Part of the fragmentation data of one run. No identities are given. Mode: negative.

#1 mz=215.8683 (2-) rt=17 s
122.8933 (2), 125.8725 (100), 126.8805 (8), 157.8626 (28), 170.8707 (4), 219.0851 (2)

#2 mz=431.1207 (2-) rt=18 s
57.0083 (6), 60.6441 (7), 160.8416 (6), 171.0553 (6), 173.0580 (44), 187.0969 (7), 199.0378 (65), 217.0214 (9), 217.0467 (26), 231.0751 (100), 236.8452 (5), 371.0005 (5), 390.9963 (5), 411.0034 (15)

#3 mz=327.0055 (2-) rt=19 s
54.5709 (2), 57.7922 (2), 60.5630 (2), 157.4900 (2), 219.0164 (10), 238.5458 (2), 286.9934 (8), 291.2421 (2), 307.0007 (24), 327.0056 (100)

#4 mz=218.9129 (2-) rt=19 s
60.5588 (28), 61.9873 (34), 127.8694 (68), 128.8693 (51), 129.8667 (88), 160.8416 (70), 161.8564 (26), 174.9896 (100), 175.0370 (30), 198.9819 (45), 198.9998 (30), 201.8346 (65), 201.8789 (27), 202.8867 (31)

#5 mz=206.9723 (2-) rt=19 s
75.0024 (6), 118.9923 (47), 125.8725 (31), 126.8725 (4), 127.8696 (56), 157.8625 (8), 159.8596 (15), 160.8662 (1), 162.8385 (23), 162.9824 (100), 163.8465 (22), 178.9927 (1), 206.9720 (26), 219.3355 (3)

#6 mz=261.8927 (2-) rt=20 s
60.9195 (6), 160.8416 (37), 202.8878 (8), 210.8922 (8), 219.8455 (100), 223.8393 (64), 224.9087 (8), 225.8374 (9), 228.9030 (24), 242.9195 (20), 243.8100 (8), 246.8691 (41), 261.8927 (54), 279.8563 (17)

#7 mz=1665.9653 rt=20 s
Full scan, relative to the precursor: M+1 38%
117.2384 (21), 122.8404 (24), 145.0246 (20), 167.3624 (21), 214.0074 (23), 225.6438 (20), 301.6536 (100), 327.5794 (21), 572.7662 (23), 712.2401 (27), 712.4052 (39), 1153.2758 (25)

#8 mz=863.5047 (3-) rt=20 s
217.5033 (62), 217.5287 (100), 435.0170 (71)

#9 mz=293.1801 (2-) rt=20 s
60.5613 (3), 96.9592 (53), 103.9194 (2), 149.4796 (2), 164.8361 (4), 178.9933 (2), 183.2458 (2), 219.0285 (5), 219.0548 (3), 242.9848 (2), 252.9891 (4), 272.9987 (3), 293.1798 (100), 301.7027 (2)

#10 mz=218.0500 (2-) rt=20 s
60.5604 (1), 122.8934 (1), 125.8727 (1), 127.8695 (100), 128.8778 (7), 159.8596 (28), 172.8678 (3), 174.9897 (2), 181.8970 (6)

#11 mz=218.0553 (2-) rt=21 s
60.5658 (1), 125.8726 (2), 127.8695 (100), 128.8777 (8), 159.8596 (27), 172.8678 (4), 174.9900 (2), 181.8974 (6), 198.9829 (1)

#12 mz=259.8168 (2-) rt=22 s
60.5719 (2), 87.0083 (1), 95.2346 (1), 174.0698 (1), 184.9953 (1), 203.8321 (2), 204.8828 (1), 218.6750 (2), 218.6997 (3), 221.8425 (100), 223.8394 (64), 238.9937 (1), 259.8175 (4)

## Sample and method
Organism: Danio rerio
Mass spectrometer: Thermo Q Exactive HF-X Orbitrap
Genotype: wild type
Time: 4 weeks
Method: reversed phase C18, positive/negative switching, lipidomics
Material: muscle
Sample: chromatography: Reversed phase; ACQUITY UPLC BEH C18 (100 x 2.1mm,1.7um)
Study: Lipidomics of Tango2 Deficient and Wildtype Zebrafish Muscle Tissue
